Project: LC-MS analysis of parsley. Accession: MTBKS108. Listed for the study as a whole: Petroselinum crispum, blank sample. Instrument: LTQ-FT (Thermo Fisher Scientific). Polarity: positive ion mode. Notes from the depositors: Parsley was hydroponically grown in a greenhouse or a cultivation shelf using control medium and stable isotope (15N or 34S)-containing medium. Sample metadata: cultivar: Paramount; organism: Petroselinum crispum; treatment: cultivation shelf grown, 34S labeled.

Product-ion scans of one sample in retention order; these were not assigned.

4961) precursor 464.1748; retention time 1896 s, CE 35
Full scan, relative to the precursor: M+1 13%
strong (>30%): 150.0030 219.1595 259.0101 278.9283 294.9893 302.2002 312.2150 314.9995 332.3084 446.2106

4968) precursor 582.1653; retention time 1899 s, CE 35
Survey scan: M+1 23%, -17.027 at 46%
strong (>30%): 207.0684 231.0333 249.0887 352.9634 389.0381 407.0350
medium (5-30%): 189.0480 335.1277 405.9957 442.1960

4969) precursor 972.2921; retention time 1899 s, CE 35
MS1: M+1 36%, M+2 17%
strong (>30%): 339.1412 468.2938 486.1206 810.2043 843.3444
medium (5-30%): 392.9819 630.2927 648.0610 792.2969 954.4454

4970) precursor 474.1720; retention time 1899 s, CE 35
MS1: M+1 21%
strong (>30%): 327.1934
medium (5-30%): 345.1440 456.1911

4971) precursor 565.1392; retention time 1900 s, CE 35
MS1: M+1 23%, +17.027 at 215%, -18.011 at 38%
strong (>30%): 387.6761 389.0756 447.0588 489.9592 491.2211 499.3627 517.4509 526.8255 546.1525 547.2386

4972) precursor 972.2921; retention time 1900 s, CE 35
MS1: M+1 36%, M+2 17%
strong (>30%): 339.1147 468.1176 486.1502 810.1913 843.2766
medium (5-30%): 648.1404 681.2157 792.3089 811.2354 954.3643

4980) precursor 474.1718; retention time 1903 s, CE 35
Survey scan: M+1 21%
strong (>30%): 327.1984
medium (5-30%): 345.1636 456.2328

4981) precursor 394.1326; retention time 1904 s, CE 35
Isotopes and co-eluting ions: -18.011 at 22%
strong (>30%): 214.0308 231.9528
medium (5-30%): 143.0862 168.1378 186.0854 238.1325 358.2221 376.2220
weak (<5%): 151.0805 375.4409

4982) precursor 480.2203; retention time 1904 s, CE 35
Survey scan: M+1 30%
strong (>30%): 377.3170 395.2224
medium (5-30%): 248.2564 333.1978
weak (<5%): 462.3237

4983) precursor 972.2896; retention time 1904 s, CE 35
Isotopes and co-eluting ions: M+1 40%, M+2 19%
strong (>30%): 339.0855 468.2377 486.1202 810.2238 843.3062
medium (5-30%): 648.1069 681.2221 792.3810 811.1343 954.4204

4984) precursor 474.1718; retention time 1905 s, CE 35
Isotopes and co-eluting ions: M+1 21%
strong (>30%): 327.2028
medium (5-30%): 328.1927 345.1768 346.1436 456.2108 457.2956

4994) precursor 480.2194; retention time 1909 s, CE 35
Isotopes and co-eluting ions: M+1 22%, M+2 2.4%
strong (>30%): 377.3354 395.1583
medium (5-30%): 248.1311
weak (<5%): 333.3051 462.3017

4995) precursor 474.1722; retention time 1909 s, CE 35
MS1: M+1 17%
strong (>30%): 327.1553
medium (5-30%): 345.1362 456.1865

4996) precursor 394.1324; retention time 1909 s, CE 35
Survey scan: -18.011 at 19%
strong (>30%): 214.0781 232.0419
medium (5-30%): 168.0535 185.9407 247.2387 358.2771 376.1832
weak (<5%): 143.0731 151.0785 238.1552

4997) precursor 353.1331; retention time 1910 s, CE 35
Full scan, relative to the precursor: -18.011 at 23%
strong (>30%): 335.1427
medium (5-30%): 336.1200
weak (<5%): 182.0756 317.2377

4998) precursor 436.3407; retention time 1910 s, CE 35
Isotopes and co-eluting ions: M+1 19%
strong (>30%): 391.0120
medium (5-30%): 289.1381 418.2243
weak (<5%): 149.0343 235.0618 279.0522 393.2426 414.0568 419.1491 427.7237

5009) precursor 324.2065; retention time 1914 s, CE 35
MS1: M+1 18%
strong (>30%): 268.1703
weak (<5%): 212.1541

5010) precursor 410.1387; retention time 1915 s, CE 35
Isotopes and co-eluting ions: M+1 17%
strong (>30%): 281.1145
medium (5-30%): 178.1098 263.0893 264.0299
weak (<5%): 392.4122

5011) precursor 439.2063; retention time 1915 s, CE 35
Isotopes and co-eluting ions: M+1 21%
strong (>30%): 249.1132
medium (5-30%): 250.2161
weak (<5%): 217.1096

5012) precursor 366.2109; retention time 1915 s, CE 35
strong (>30%): 330.2667 348.2390
medium (5-30%): 133.1239 151.0948 162.9774 168.8191 203.8751 312.8552 331.0573 349.0523

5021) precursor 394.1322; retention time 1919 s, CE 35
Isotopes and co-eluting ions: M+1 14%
strong (>30%): 214.0280 232.0411
medium (5-30%): 142.9800 167.9821 186.1140 247.1744 358.1818 376.2291
weak (<5%): 151.0889 328.1819

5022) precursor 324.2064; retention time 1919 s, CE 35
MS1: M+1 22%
strong (>30%): 268.1710
weak (<5%): 212.1602

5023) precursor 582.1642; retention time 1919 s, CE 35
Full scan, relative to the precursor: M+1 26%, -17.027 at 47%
strong (>30%): 207.0985 231.0663 249.0193 353.0814 388.9017 407.1735
medium (5-30%): 189.0250 335.1448 405.3608 406.3088

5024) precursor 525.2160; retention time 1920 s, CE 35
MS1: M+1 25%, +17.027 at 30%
strong (>30%): 345.0896 507.1544
medium (5-30%): 327.3204 349.2942 363.1346 395.3332 460.3586 489.2250
weak (<5%): 346.0731 508.0741

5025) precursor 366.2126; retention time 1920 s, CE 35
strong (>30%): 330.0542 330.8926 348.1889
medium (5-30%): 133.0822 150.9322 168.8580 190.8937 312.8908 321.2623 349.0463

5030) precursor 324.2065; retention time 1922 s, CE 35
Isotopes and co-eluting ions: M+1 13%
strong (>30%): 268.1940
weak (<5%): 212.1686

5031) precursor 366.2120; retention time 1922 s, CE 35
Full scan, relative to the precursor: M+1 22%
strong (>30%): 151.0514 162.8389 312.9335 331.2502 348.3078 349.0875
medium (5-30%): 133.0237 168.9454 190.9093 356.9032

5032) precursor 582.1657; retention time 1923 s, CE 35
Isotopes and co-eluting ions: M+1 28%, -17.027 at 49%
strong (>30%): 207.1237 231.0882 249.0544 353.1265 389.0475 563.3671
medium (5-30%): 189.0970 405.2668 407.0029 564.2847

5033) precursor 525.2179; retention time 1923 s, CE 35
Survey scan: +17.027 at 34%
strong (>30%): 345.2083 507.1352
medium (5-30%): 327.2632 349.1901 363.2498 463.9287 486.5643 489.3871 503.2289
weak (<5%): 487.7238

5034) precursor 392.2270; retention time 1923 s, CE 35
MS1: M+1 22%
strong (>30%): 149.0397 167.0132 212.1145 230.1543 374.1579
medium (5-30%): 138.9878 150.0895 166.1051 234.2271 384.0380

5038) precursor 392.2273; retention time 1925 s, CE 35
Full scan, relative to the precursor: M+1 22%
strong (>30%): 149.0038 167.0638 212.1310 230.1332 374.1861
medium (5-30%): 149.9635 165.9775 234.2384 356.2429 375.0781

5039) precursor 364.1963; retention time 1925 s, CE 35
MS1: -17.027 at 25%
strong (>30%): 167.0266 185.1048 346.1694
medium (5-30%): 121.0831 139.1198 282.9767 319.1516 328.2134 347.2345 354.8902

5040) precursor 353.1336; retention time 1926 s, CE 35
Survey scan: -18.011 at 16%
strong (>30%): 335.1884
medium (5-30%): 336.1649
weak (<5%): 182.0060

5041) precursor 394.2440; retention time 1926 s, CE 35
strong (>30%): 214.0421 232.0162
medium (5-30%): 142.9963 151.1153 168.0148 186.0458 358.2151 376.2369
weak (<5%): 238.1142 328.2158

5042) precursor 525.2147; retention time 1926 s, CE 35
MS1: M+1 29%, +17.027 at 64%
strong (>30%): 345.1479 349.2414 507.1788
medium (5-30%): 297.2099 327.2706 327.9373 363.1573 489.2269 508.1774 515.5566

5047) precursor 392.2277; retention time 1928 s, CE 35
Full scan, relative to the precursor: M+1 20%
strong (>30%): 148.9732 166.0500 167.0488 212.0891 230.0792 234.1142 374.0734
medium (5-30%): 139.0261 278.8877 356.1107

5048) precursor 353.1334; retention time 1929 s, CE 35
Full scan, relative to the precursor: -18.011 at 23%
strong (>30%): 335.1524
medium (5-30%): 336.1232
weak (<5%): 182.0615 224.1255

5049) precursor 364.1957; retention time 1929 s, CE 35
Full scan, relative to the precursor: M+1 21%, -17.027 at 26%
strong (>30%): 167.0555 185.0269 346.1427
medium (5-30%): 121.0066 139.0867 259.9632 283.2662 347.1392 354.8623 355.7371

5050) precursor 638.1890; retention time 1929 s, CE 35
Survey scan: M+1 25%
strong (>30%): 344.1544 506.0444
medium (5-30%): 203.0085 385.9791 476.3167
weak (<5%): 475.1724 488.0869 593.4938 619.2672 620.4095

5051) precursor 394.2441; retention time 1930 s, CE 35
strong (>30%): 214.0396 231.9702
medium (5-30%): 142.8378 150.9801 168.0623 186.0910 358.2474 376.2289
weak (<5%): 238.0776 256.1341

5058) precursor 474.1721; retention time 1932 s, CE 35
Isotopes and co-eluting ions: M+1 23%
strong (>30%): 327.1617
medium (5-30%): 345.1829 456.2785

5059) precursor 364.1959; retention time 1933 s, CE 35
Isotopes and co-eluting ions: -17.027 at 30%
strong (>30%): 167.1143 185.0325 346.3399
medium (5-30%): 120.9686 139.0927 149.1256 311.0845 318.0843 328.2388 347.3048

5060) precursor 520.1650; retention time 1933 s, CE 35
strong (>30%): 309.1525 321.0234 338.9257 484.5659 502.5618
medium (5-30%): 147.0294 320.3633 323.1218 485.1910 501.4501

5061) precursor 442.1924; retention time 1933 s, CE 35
strong (>30%): 321.0930 339.0814
medium (5-30%): 162.8817 249.0483 250.2898 251.1606 356.0290 423.3669 424.3878
weak (<5%): 407.4856

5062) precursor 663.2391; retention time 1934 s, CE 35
strong (>30%): 525.3559
medium (5-30%): 249.1912 526.2866
weak (<5%): 305.3477 347.3392 363.2640 495.4225

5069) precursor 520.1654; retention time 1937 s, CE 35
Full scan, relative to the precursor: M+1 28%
strong (>30%): 147.0534 162.8849 309.1080 321.1032 323.1941 338.9537 484.8343 502.8450
medium (5-30%): 165.0543 501.4993

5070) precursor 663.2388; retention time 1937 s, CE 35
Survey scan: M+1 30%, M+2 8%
strong (>30%): 525.3337
medium (5-30%): 249.1945 526.4113
weak (<5%): 305.2450 347.2787 495.3180

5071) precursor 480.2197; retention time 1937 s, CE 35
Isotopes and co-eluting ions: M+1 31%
strong (>30%): 377.3454 395.2393
medium (5-30%): 248.0947 333.2338
weak (<5%): 462.2493

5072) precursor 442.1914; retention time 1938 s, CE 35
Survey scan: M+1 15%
strong (>30%): 320.9392 338.8561
medium (5-30%): 162.9182 249.1349 251.2515 320.1433 424.1852
weak (<5%): 250.3046 302.8950 423.1690

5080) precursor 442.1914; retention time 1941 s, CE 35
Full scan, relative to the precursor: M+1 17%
strong (>30%): 320.8776 338.4194 339.0782
medium (5-30%): 162.9217 249.1432 320.1335
weak (<5%): 251.2610 302.9307 407.0701 424.2630

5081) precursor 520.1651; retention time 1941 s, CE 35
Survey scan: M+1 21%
strong (>30%): 309.0759 320.9436 323.0391 338.9557 484.8751
medium (5-30%): 162.9617 165.0146 320.2341 502.2079 502.8250

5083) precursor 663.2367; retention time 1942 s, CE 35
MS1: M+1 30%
strong (>30%): 525.3672
medium (5-30%): 249.2344 526.4047
weak (<5%): 305.3162 347.3081 363.3749 533.2314 587.4005

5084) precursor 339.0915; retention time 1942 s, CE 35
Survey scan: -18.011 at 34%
strong (>30%): 321.1281
medium (5-30%): 159.0769 163.0291 176.9973 253.1604 275.1129 279.2586 298.1412 303.1068 322.2200

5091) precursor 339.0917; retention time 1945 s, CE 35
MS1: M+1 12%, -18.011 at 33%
strong (>30%): 320.9542
medium (5-30%): 145.0169 160.1518 176.9460 295.0811 302.9253 329.7269
weak (<5%): 163.1393 238.2323 322.0938

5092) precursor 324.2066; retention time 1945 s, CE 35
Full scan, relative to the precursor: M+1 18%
strong (>30%): 268.1540
weak (<5%): 212.1143

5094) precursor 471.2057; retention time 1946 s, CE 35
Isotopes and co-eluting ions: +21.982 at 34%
strong (>30%): 320.8294 339.0908 452.3850 453.3140
medium (5-30%): 249.2555 294.8900 317.3859 434.3256 449.9940 459.8698

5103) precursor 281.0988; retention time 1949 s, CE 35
strong (>30%): 161.9753
medium (5-30%): 120.0041 135.9909
weak (<5%): 263.1545

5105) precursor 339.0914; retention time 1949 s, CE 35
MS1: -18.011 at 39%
strong (>30%): 321.0694
medium (5-30%): 159.0626 162.9673 253.1837 298.1878 303.2173 320.2758 322.2150 329.8449
weak (<5%): 273.1355

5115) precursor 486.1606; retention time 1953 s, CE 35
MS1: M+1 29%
strong (>30%): 354.1557
weak (<5%): 192.1015

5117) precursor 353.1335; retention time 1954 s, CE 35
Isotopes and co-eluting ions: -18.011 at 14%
strong (>30%): 335.1576
medium (5-30%): 224.0998 336.1831

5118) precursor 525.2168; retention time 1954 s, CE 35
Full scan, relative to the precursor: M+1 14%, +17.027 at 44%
strong (>30%): 345.1523 349.2524 507.3198
medium (5-30%): 248.2377 295.0147 327.1981 363.1723 479.1636 489.2845 506.5328

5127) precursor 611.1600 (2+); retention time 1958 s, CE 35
strong (>30%): 297.0432 399.0542 417.1969 435.2657 592.7166 593.8279
medium (5-30%): 315.0516 449.2847 473.2521 491.1038

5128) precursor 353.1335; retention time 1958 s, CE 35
strong (>30%): 335.0955
medium (5-30%): 223.9916 336.1378

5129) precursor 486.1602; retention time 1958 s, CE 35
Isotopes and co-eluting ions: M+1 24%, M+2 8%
strong (>30%): 354.2166
weak (<5%): 192.1221 317.1689

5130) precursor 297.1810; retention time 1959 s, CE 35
strong (>30%): 168.1147 239.1296
medium (5-30%): 110.0791 280.1110
weak (<5%): 130.0125 222.2142 279.2415

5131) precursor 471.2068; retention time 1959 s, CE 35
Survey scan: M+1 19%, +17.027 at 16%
strong (>30%): 245.0773 321.0358 339.0729 453.2652
medium (5-30%): 162.8522 308.9872 320.1597 410.4872 434.8122 452.4069

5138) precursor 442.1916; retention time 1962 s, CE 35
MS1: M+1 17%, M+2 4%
strong (>30%): 321.0514 338.8491
medium (5-30%): 320.3421
weak (<5%): 162.9241 231.1017 356.2251 374.1387

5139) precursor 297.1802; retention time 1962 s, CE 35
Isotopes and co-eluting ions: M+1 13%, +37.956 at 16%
strong (>30%): 168.0673 239.1463
medium (5-30%): 280.1649
weak (<5%): 110.0709 129.9661 150.0847 222.1821 279.2000

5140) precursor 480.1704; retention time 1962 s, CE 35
strong (>30%): 169.0683 300.9840 330.9341 351.0700 377.2104 394.9759 461.4929 470.6791
medium (5-30%): 258.8820 330.3247

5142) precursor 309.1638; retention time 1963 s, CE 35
strong (>30%): 215.0835 243.1758
medium (5-30%): 264.1232
weak (<5%): 291.1027

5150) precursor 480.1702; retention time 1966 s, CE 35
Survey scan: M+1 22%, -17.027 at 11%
strong (>30%): 300.7891 330.2028 330.9678 461.5540
medium (5-30%): 169.0831 318.1156 377.3164 444.5385 463.4724 471.3202

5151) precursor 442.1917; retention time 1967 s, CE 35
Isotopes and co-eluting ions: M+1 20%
strong (>30%): 321.0172 338.9224
medium (5-30%): 163.0020 320.2872 338.2449
weak (<5%): 231.0830 326.2192 328.2703 374.1129 424.3247

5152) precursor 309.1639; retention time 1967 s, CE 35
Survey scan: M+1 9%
strong (>30%): 215.1405 243.1417
medium (5-30%): 264.2112
weak (<5%): 291.2350

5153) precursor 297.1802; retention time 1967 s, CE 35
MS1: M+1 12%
strong (>30%): 168.1837 239.1277
medium (5-30%): 222.1830 280.2491
weak (<5%): 110.1445 150.1049 279.2577

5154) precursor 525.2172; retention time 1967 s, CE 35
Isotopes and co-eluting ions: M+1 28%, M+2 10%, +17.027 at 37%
strong (>30%): 345.1602 507.3290
medium (5-30%): 183.1955 327.2617 349.1756 363.2122 451.2283 478.9363 489.3456 506.5447

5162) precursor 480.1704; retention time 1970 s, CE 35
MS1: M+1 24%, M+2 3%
strong (>30%): 169.0887 295.3167 300.6707 330.8856 461.5300
medium (5-30%): 282.9272 332.9739 348.8588 395.1693 445.3208

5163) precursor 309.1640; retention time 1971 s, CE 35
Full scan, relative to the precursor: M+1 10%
strong (>30%): 215.1140 243.1739
medium (5-30%): 264.2265
weak (<5%): 291.1889

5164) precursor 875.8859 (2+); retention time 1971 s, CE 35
strong (>30%): 478.4650 601.2443 607.4461 858.1088 921.6082 1126.5562 1150.7629 1273.5221
medium (5-30%): 502.0969 1144.5392

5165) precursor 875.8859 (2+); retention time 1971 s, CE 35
strong (>30%): 478.4540 502.1294 601.2936 607.4186 858.2329 921.6008 1126.4742 1150.7422 1273.4701
medium (5-30%): 702.3414

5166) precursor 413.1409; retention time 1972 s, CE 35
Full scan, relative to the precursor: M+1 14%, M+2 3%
strong (>30%): 281.1050
weak (<5%): 268.0700

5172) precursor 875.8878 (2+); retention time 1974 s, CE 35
strong (>30%): 478.3635 502.2014 601.2371 607.3027 858.0330 921.5620 1126.5006 1150.9707 1273.1697
medium (5-30%): 830.0880

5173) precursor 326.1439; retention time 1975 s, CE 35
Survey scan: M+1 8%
strong (>30%): 269.1960 290.8609 308.1763
medium (5-30%): 230.9336 248.9439 268.1790 270.2032 273.1201
weak (<5%): 104.9840 272.3349

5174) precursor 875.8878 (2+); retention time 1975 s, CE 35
strong (>30%): 478.3156 601.2307 607.4999 858.1992 921.5886 1126.5039 1150.6787 1273.7323
medium (5-30%): 502.2134 589.4165

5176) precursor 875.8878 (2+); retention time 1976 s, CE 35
strong (>30%): 478.3692 502.2013 601.2447 607.4219 858.2903 921.7214 1126.4360 1150.7877 1151.7994 1273.6650

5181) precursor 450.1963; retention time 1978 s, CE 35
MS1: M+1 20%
strong (>30%): 145.0827 162.9881 217.1380 234.8827 252.8128 258.7094 264.9800 295.2546 300.9294 432.3761

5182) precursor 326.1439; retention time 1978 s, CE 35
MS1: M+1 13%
strong (>30%): 269.1984 290.9546 308.1065
medium (5-30%): 230.9977 249.0434 268.1866 270.2790 273.0165 290.2668
weak (<5%): 272.3204

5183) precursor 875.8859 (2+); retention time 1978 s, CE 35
strong (>30%): 478.4438 601.1030 607.3988 702.3577 858.2922 921.3271 1126.4275 1144.3413 1150.8596 1273.5642

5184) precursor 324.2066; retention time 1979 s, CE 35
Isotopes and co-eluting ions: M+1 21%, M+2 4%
strong (>30%): 268.1708
weak (<5%): 212.1296

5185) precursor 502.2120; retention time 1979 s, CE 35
strong (>30%): 269.0982 305.3303 322.9578 484.4511
medium (5-30%): 207.1732 286.9761 322.2054 340.2947 480.6762 485.1396

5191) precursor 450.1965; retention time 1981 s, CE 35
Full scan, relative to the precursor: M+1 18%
strong (>30%): 145.0244 217.1151 235.0314 295.1031 300.9045 432.3765
medium (5-30%): 162.9363 204.8773 265.1001 433.0750

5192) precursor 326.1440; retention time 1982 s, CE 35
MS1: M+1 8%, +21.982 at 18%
strong (>30%): 269.1633 291.0637 308.1760
medium (5-30%): 231.0910 248.9930 268.1833 270.1711 273.1157 290.2058
weak (<5%): 272.3021

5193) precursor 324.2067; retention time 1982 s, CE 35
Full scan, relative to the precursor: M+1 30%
strong (>30%): 268.1785
weak (<5%): 212.0761

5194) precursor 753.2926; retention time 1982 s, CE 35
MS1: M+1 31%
strong (>30%): 478.0729 573.0516 577.3054 591.1431 691.1413 692.0334 735.3430
medium (5-30%): 493.1519 615.6699 695.6902

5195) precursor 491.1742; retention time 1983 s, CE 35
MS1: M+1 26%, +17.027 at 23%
strong (>30%): 301.2362 361.1946 425.7749 447.9722 472.6924 473.4537 481.7187
medium (5-30%): 362.3716 430.4319 445.4100

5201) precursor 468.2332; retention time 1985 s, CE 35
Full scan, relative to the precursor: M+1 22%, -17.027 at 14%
strong (>30%): 260.1667
medium (5-30%): 422.2393
weak (<5%): 278.3018

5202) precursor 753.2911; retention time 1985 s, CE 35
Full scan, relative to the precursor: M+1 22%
strong (>30%): 573.3552 591.1011 687.0461
medium (5-30%): 305.3082 454.9350 555.2264 618.4496 699.2700 702.5544 704.9645

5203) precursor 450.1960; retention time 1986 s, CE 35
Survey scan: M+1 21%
strong (>30%): 145.0729 217.1432 234.9268 258.7936 265.0766 294.9041 300.7649 431.1100
medium (5-30%): 205.0117 246.9936

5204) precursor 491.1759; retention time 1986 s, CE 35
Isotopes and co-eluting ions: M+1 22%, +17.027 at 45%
strong (>30%): 311.0505 445.2214 447.2927 455.3124 472.3994 473.4268 474.3125 478.9044
medium (5-30%): 418.1270 432.1872

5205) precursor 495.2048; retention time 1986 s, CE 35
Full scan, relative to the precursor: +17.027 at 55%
strong (>30%): 477.2238
medium (5-30%): 315.0844 365.2617 381.4239 433.7296 434.7871 449.5397 467.6909 476.3502 485.8059

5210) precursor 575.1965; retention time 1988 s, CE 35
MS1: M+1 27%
strong (>30%): 237.1062
medium (5-30%): 163.1340 249.1401 412.3677 543.5807 556.6412
weak (<5%): 212.8889 459.1423 471.9136 557.4448
